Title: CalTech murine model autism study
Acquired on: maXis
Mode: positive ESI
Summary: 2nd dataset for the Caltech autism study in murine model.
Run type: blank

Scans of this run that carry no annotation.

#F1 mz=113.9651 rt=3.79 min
113.965 / 100, 90.949 / 35, 99.008 / 28, 100.950 / 19, 110.016 / 13, 102.953 / 11, 94.901 / 10, 108.959 / 9

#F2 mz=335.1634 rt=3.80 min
335.160 / 100, 272.177 / 16, 156.890 / 15, 242.051 / 15, 161.001 / 14, 149.134 / 13, 145.067 / 13, 151.097 / 13, 153.063 / 13, 214.942 / 13, 279.902 / 13, 327.185 / 13, 275.090 / 12, 295.913 / 12, 84.039 / 11, 300.956 / 11, 266.948 / 10, 227.203 / 9

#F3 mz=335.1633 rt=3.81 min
335.160 / 100, 328.885 / 24, 317.161 / 18, 210.023 / 15, 143.003 / 15, 137.045 / 14, 151.932 / 13, 206.885 / 13, 220.948 / 12, 275.154 / 12, 267.957 / 11, 231.113 / 11, 313.848 / 11, 238.975 / 10, 314.899 / 10, 292.848 / 9, 312.893 / 9, 234.977 / 8

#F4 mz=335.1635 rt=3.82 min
335.161 / 100, 120.089 / 9, 155.046 / 8, 196.122 / 6, 315.927 / 6, 287.017 / 6, 192.843 / 6, 217.064 / 6, 279.014 / 6, 165.977 / 5, 246.975 / 5, 311.195 / 5, 253.837 / 5, 300.748 / 5, 333.149 / 5, 266.902 / 4, 276.944 / 4, 177.025 / 4

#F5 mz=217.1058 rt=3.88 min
217.105 / 100, 175.962 / 12, 185.112 / 11, 84.084 / 11, 173.984 / 10, 155.981 / 8, 159.013 / 8, 151.949 / 7, 210.984 / 7, 174.955 / 7, 211.926 / 6, 183.063 / 6, 91.055 / 5

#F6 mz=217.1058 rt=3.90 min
217.105 / 100, 158.017 / 12, 80.951 / 10, 149.000 / 9, 150.970 / 9, 151.938 / 9, 131.002 / 9, 91.101 / 8, 173.989 / 8, 132.962 / 7, 135.926 / 7, 174.956 / 7, 155.972 / 6, 192.967 / 5

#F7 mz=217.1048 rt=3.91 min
217.105 / 100, 192.914 / 11, 116.987 / 11, 146.905 / 8, 133.929 / 7, 193.004 / 7, 149.017 / 7, 177.004 / 7, 98.978 / 6, 174.960 / 6, 135.919 / 4

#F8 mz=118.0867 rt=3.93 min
118.087 / 100, 98.020 / 5

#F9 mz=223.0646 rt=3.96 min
223.066 / 100, 208.036 / 24, 209.008 / 20, 207.028 / 19, 190.998 / 18, 195.039 / 17, 163.037 / 16, 141.982 / 15, 165.127 / 15, 184.951 / 15, 119.079 / 14, 174.903 / 13, 193.039 / 13, 149.028 / 13, 211.020 / 13, 123.082 / 12, 164.956 / 12, 207.011 / 12

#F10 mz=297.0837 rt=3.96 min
281.053 / 100, 283.031 / 72, 266.022 / 58, 297.080 / 44, 192.980 / 39, 268.003 / 32, 119.084 / 30, 226.039 / 30, 235.899 / 30, 239.231 / 27, 251.951 / 27, 165.090 / 26, 213.998 / 26, 230.993 / 26, 261.213 / 26, 295.188 / 26, 265.023 / 25, 128.981 / 24

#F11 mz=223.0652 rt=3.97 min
223.063 / 100, 207.031 / 26, 209.015 / 9, 205.074 / 6, 167.966 / 6, 135.050 / 5, 163.039 / 5, 151.029 / 5, 181.078 / 5, 186.033 / 5, 153.003 / 5, 189.022 / 5, 170.985 / 5, 107.086 / 4, 195.022 / 4, 203.029 / 4, 221.028 / 4, 137.989 / 3

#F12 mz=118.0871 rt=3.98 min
118.086 / 100, 115.966 / 6

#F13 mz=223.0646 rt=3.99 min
223.063 / 100, 209.015 / 24, 207.036 / 8, 191.012 / 7, 200.977 / 7, 196.981 / 7, 186.027 / 7, 195.032 / 7, 142.980 / 5, 205.194 / 5, 135.050 / 4, 151.028 / 4, 161.144 / 4, 153.960 / 4, 178.124 / 3, 169.877 / 3, 194.998 / 3, 210.018 / 3

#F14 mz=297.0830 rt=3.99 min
267.002 / 100, 265.019 / 51, 256.275 / 48, 297.086 / 42, 281.058 / 35, 225.048 / 31, 248.986 / 29, 197.091 / 27, 232.882 / 25, 212.004 / 24, 228.912 / 23, 283.040 / 23, 227.106 / 21, 236.993 / 21, 252.896 / 21, 185.094 / 20, 213.999 / 20, 207.139 / 19

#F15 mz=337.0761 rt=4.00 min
337.073 / 100, 266.995 / 14, 284.972 / 14, 265.782 / 12, 335.161 / 10, 274.920 / 10, 218.051 / 10, 227.069 / 10, 191.016 / 9, 269.232 / 8, 268.785 / 8, 277.133 / 8, 226.952 / 8, 279.029 / 7, 308.889 / 7, 248.987 / 7, 297.088 / 7, 314.863 / 7

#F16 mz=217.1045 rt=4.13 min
217.106 / 100, 133.931 / 13, 193.995 / 10, 138.051 / 9, 140.004 / 8, 210.879 / 8, 213.071 / 8, 159.010 / 7, 194.965 / 6, 211.015 / 6, 192.999 / 6, 112.027 / 5, 146.997 / 5, 151.936 / 5, 177.026 / 5, 176.958 / 5, 174.094 / 4, 129.061 / 4

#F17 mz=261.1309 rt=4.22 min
261.133 / 100, 255.791 / 16, 158.018 / 12, 223.047 / 12, 246.886 / 12, 245.094 / 11, 251.954 / 11, 202.962 / 10, 258.839 / 9, 186.989 / 7

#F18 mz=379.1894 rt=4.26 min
379.187 / 100, 377.143 / 14, 361.966 / 12, 341.656 / 10, 208.870 / 10, 302.986 / 9, 227.152 / 9, 233.897 / 9, 294.956 / 8, 339.957 / 8, 325.198 / 7, 313.843 / 7, 222.938 / 6, 243.126 / 6, 375.217 / 6, 318.863 / 6, 240.889 / 6, 317.848 / 6

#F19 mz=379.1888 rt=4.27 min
379.189 / 100, 354.959 / 16, 250.976 / 13, 141.990 / 12, 229.903 / 11, 313.876 / 11, 221.025 / 8, 306.918 / 8, 191.068 / 7, 338.921 / 7, 166.986 / 6, 217.091 / 6, 340.132 / 6, 249.989 / 5, 258.886 / 4, 260.889 / 4

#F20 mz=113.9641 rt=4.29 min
113.964 / 100, 102.012 / 19, 80.995 / 19, 89.949 / 16, 90.952 / 15, 81.994 / 14, 99.005 / 13, 100.943 / 11, 74.940 / 9, 99.946 / 9

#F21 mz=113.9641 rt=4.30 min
113.964 / 100, 90.947 / 17, 99.001 / 13, 111.010 / 8

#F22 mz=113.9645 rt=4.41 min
113.966 / 100, 90.948 / 24, 102.957 / 19, 84.963 / 18, 90.001 / 17, 99.010 / 14, 90.024 / 13, 111.014 / 11, 100.943 / 7

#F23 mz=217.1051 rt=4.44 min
217.105 / 100, 176.958 / 16, 213.003 / 13, 199.004 / 12, 160.025 / 11, 141.006 / 10, 143.089 / 10, 143.996 / 9, 142.016 / 8, 210.988 / 8, 214.875 / 8, 200.933 / 7, 151.943 / 6, 174.947 / 5

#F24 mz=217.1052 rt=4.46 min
217.107 / 100, 133.933 / 14, 151.942 / 14, 193.001 / 11, 175.900 / 9, 98.975 / 9, 132.958 / 8, 161.023 / 8, 170.020 / 8, 179.073 / 6, 149.097 / 6

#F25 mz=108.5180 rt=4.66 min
87.005 / 100, 96.009 / 98, 105.021 / 62, 86.114 / 51, 94.013 / 27, 99.947 / 15

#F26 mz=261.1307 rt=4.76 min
186.985 / 100, 212.989 / 94, 228.916 / 87, 207.020 / 85, 221.896 / 79, 247.899 / 79, 101.095 / 77, 136.067 / 77, 167.927 / 74, 236.888 / 74, 245.957 / 70, 147.075 / 68, 223.047 / 68, 258.976 / 68, 238.952 / 66, 235.875 / 57, 245.085 / 57, 248.279 / 57

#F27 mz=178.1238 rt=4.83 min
178.125 / 100, 119.050 / 22, 113.963 / 9, 161.100 / 8, 149.009 / 8, 132.055 / 7, 171.968 / 7, 118.943 / 7, 161.037 / 6, 131.007 / 6, 135.926 / 6, 167.022 / 6, 154.937 / 5, 91.057 / 5, 158.968 / 5, 132.959 / 5

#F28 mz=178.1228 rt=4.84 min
178.125 / 100, 119.050 / 18, 153.933 / 8, 79.053 / 7, 135.925 / 7, 116.986 / 6, 155.928 / 6, 149.015 / 5, 167.024 / 5

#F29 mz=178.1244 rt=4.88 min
178.124 / 100, 119.049 / 12, 126.969 / 8, 136.075 / 7, 171.949 / 7, 117.068 / 6, 135.924 / 6, 160.961 / 5, 131.002 / 5

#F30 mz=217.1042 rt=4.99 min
217.104 / 100, 174.955 / 11, 113.962 / 10, 176.026 / 8, 215.073 / 8, 151.940 / 8, 133.933 / 7, 136.123 / 6, 174.904 / 6, 152.900 / 5

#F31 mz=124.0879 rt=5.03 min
124.090 / 100, 116.972 / 18

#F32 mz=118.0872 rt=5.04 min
118.086 / 100, 117.075 / 17, 117.982 / 15, 117.960 / 8

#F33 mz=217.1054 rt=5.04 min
217.105 / 100, 206.033 / 12, 133.929 / 12, 176.963 / 11, 157.973 / 9, 158.011 / 6, 177.020 / 5

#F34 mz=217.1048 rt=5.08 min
217.106 / 100, 133.932 / 13, 92.049 / 11, 151.971 / 11, 174.156 / 10, 141.970 / 9, 174.952 / 9, 189.086 / 9, 193.011 / 9, 143.959 / 8, 206.895 / 8, 192.002 / 7, 160.097 / 7, 148.005 / 6, 160.007 / 6, 160.993 / 5

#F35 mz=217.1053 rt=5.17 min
217.107 / 100, 195.023 / 16, 157.007 / 14, 194.963 / 13, 153.931 / 13, 133.927 / 10, 192.998 / 9, 184.015 / 9, 171.955 / 9, 173.983 / 8, 82.944 / 8, 149.013 / 8, 151.943 / 8, 176.950 / 8, 115.953 / 7, 185.972 / 7, 156.890 / 7, 193.994 / 7

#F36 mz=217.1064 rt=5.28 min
217.103 / 100, 177.014 / 13, 206.061 / 8, 135.927 / 8, 209.038 / 8, 156.895 / 7, 192.961 / 7, 133.931 / 7, 202.024 / 7, 129.978 / 7, 134.957 / 6, 193.004 / 6, 153.939 / 5, 206.118 / 5, 208.997 / 5, 158.968 / 4, 195.015 / 4

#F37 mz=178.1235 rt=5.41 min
178.126 / 100, 155.974 / 18, 167.015 / 9, 75.046 / 8, 142.966 / 8, 153.915 / 8, 175.095 / 7, 99.007 / 7, 152.162 / 5

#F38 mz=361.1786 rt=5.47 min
361.179 / 100, 189.086 / 14, 331.172 / 11, 112.037 / 10, 338.854 / 9, 357.833 / 9, 150.020 / 7, 152.064 / 7, 318.874 / 7, 341.205 / 7, 163.073 / 6, 230.893 / 6, 310.953 / 6, 359.254 / 6, 314.091 / 6, 353.869 / 5, 346.962 / 4, 354.831 / 3

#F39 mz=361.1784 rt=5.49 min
361.177 / 100, 304.933 / 11, 359.263 / 11, 261.953 / 10, 263.920 / 10, 339.113 / 10, 352.891 / 10, 258.919 / 9, 312.925 / 9, 77.007 / 9, 245.061 / 8, 163.076 / 8, 295.895 / 8, 214.002 / 7, 145.862 / 7, 331.174 / 7, 189.087 / 6, 210.914 / 6

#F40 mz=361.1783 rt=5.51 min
361.178 / 100, 228.121 / 12, 89.064 / 12, 253.836 / 12, 314.903 / 10, 220.931 / 10, 242.945 / 9, 222.925 / 9, 271.166 / 9, 171.114 / 8, 221.083 / 8, 310.905 / 8, 213.024 / 7, 301.097 / 7, 359.236 / 7, 359.372 / 7, 353.825 / 7, 255.228 / 6

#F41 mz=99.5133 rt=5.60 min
97.012 / 100, 87.008 / 48, 87.101 / 31, 86.947 / 30, 90.010 / 27, 88.005 / 24

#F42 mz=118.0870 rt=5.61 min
118.086 / 100, 113.964 / 5

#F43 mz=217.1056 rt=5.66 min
217.105 / 100, 133.931 / 14, 191.972 / 14, 214.935 / 14, 159.079 / 12, 152.936 / 12, 194.972 / 10, 193.005 / 10, 169.947 / 10, 176.091 / 9, 202.952 / 9, 176.963 / 8, 133.967 / 7, 151.940 / 6

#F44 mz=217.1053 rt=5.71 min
217.106 / 100, 210.923 / 10, 136.927 / 8, 190.991 / 7, 192.967 / 7, 135.937 / 6, 156.958 / 6, 195.016 / 5, 181.164 / 5, 177.010 / 5, 116.989 / 4, 193.925 / 4, 195.991 / 3

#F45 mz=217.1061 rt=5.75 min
217.104 / 100, 104.073 / 13, 176.026 / 12, 153.933 / 10, 195.901 / 8, 88.949 / 8, 133.932 / 7, 151.944 / 7, 169.155 / 7, 102.944 / 6, 168.943 / 5, 149.016 / 5

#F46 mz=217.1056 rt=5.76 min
217.106 / 100, 151.937 / 25, 159.993 / 11, 190.982 / 11, 101.062 / 10, 173.963 / 9, 170.983 / 9, 165.996 / 8, 192.910 / 7, 133.934 / 7, 177.011 / 7, 192.960 / 6, 140.999 / 6, 194.948 / 6, 211.013 / 6, 130.994 / 6, 197.133 / 4

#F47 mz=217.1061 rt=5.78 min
217.105 / 100, 169.951 / 11, 135.924 / 9, 174.957 / 9, 185.002 / 9, 163.029 / 9, 151.941 / 9, 140.996 / 8, 187.994 / 8, 194.970 / 8, 153.936 / 7, 187.076 / 7, 146.958 / 6, 175.986 / 6, 141.069 / 4

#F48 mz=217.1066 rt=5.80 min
217.105 / 100, 95.092 / 15, 134.018 / 14, 133.930 / 14, 153.939 / 12, 188.003 / 10, 115.963 / 10, 194.968 / 10, 133.971 / 9, 211.974 / 9, 176.972 / 8, 195.015 / 8, 174.958 / 7, 213.002 / 7, 210.980 / 7

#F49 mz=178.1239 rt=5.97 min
178.125 / 100, 119.049 / 22, 159.942 / 8, 158.959 / 8, 135.924 / 7, 143.086 / 7, 97.995 / 6, 155.966 / 6, 168.978 / 6, 159.970 / 6, 74.932 / 6

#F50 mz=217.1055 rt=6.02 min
217.105 / 100, 174.959 / 11, 153.939 / 11, 151.941 / 10, 166.974 / 8, 192.974 / 7, 185.011 / 7, 192.999 / 7, 135.928 / 6, 192.142 / 6, 211.925 / 6, 200.203 / 5, 177.008 / 5, 210.980 / 4

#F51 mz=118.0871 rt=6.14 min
118.089 / 100, 76.935 / 4

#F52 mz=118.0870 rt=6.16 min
118.088 / 100, 94.944 / 9, 76.935 / 8, 112.955 / 5

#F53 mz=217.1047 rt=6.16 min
217.106 / 100, 133.931 / 21, 83.088 / 15, 174.917 / 13, 98.976 / 10, 197.911 / 10, 118.970 / 7, 169.951 / 7, 193.015 / 5, 132.958 / 4

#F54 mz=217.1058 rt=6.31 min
217.104 / 100, 133.932 / 17, 192.985 / 9, 174.959 / 7, 151.946 / 6

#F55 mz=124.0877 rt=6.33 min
124.090 / 100, 80.049 / 17

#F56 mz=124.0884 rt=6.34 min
124.089 / 100, 84.055 / 13, 116.968 / 13, 82.064 / 11

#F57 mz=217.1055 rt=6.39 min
217.106 / 100, 133.933 / 17, 192.975 / 13, 176.954 / 10, 128.045 / 10, 158.118 / 9, 172.905 / 7, 204.150 / 7, 171.952 / 6, 144.987 / 5

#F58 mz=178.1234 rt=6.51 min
178.124 / 100, 175.982 / 14, 158.956 / 11, 149.012 / 10, 86.988 / 10, 91.058 / 10, 119.051 / 9, 155.932 / 9

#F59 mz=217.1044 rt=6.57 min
217.105 / 100, 192.984 / 13, 148.087 / 10, 192.930 / 8, 114.092 / 8, 154.937 / 6, 192.956 / 6, 152.950 / 5, 134.962 / 5, 151.941 / 5, 150.935 / 5

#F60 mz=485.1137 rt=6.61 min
485.115 / 100, 215.962 / 11, 366.742 / 11, 388.182 / 11, 246.875 / 9, 358.180 / 9, 300.093 / 9, 169.049 / 9, 441.697 / 9, 209.957 / 8, 420.654 / 8, 460.869 / 8, 330.937 / 8, 446.915 / 8, 405.154 / 7, 198.853 / 7, 224.060 / 7, 425.153 / 7

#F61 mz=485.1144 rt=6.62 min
485.113 / 100, 301.053 / 12, 340.275 / 8, 317.867 / 7, 374.106 / 7, 281.064 / 6, 132.065 / 6, 461.019 / 6, 95.085 / 6, 477.200 / 6, 223.062 / 5, 346.016 / 5, 437.025 / 5, 374.438 / 5, 409.915 / 5, 325.125 / 5, 333.131 / 5, 368.794 / 5

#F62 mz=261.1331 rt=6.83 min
261.132 / 100, 245.155 / 13, 191.969 / 11, 201.124 / 11, 223.041 / 8, 242.886 / 8, 256.931 / 8, 239.240 / 7, 220.964 / 7, 205.045 / 5, 202.895 / 5, 251.905 / 5, 131.976 / 4

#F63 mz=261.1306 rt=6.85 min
261.130 / 100, 234.935 / 17, 208.883 / 14, 139.110 / 12, 80.949 / 11, 220.888 / 5

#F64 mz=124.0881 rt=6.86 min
124.087 / 100, 115.966 / 6

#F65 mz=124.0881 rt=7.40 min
124.088 / 100, 80.048 / 22, 98.941 / 10, 115.964 / 10

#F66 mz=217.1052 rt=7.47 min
217.104 / 100, 192.974 / 16, 195.059 / 16, 149.011 / 15, 134.959 / 14, 177.120 / 14, 198.130 / 14, 165.946 / 13, 191.997 / 13, 210.988 / 13, 137.926 / 12, 153.930 / 10, 155.977 / 5, 162.987 / 5

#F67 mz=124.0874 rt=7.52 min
124.087 / 100, 82.015 / 11

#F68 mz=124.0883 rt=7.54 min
124.088 / 100, 113.967 / 15, 96.041 / 14, 83.061 / 5

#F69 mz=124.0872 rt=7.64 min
124.087 / 100, 115.955 / 8

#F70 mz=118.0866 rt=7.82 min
118.087 / 100, 94.942 / 4

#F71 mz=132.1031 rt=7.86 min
132.106 / 100, 86.096 / 92, 109.023 / 30, 120.026 / 27, 121.968 / 16, 111.019 / 14, 115.963 / 13, 110.009 / 11, 86.066 / 11, 97.015 / 10, 90.903 / 7, 90.978 / 6, 100.017 / 4

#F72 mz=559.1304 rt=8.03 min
559.131 / 100, 548.831 / 12, 373.100 / 11, 355.075 / 11, 412.673 / 9, 519.884 / 9, 244.841 / 9, 448.117 / 9, 499.302 / 8, 521.144 / 8, 557.375 / 8, 209.031 / 8, 226.039 / 8, 227.024 / 8, 375.096 / 8, 282.046 / 7, 299.075 / 7, 182.979 / 6

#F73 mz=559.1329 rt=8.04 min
559.129 / 100, 373.098 / 9, 357.052 / 7, 299.061 / 5, 274.969 / 5, 376.009 / 5, 279.990 / 4, 372.110 / 4, 279.115 / 4, 287.010 / 4, 434.737 / 4, 449.780 / 4, 354.084 / 4, 479.957 / 4, 487.082 / 4, 523.426 / 4, 355.070 / 4, 515.323 / 4

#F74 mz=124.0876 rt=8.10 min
124.087 / 100, 113.959 / 6
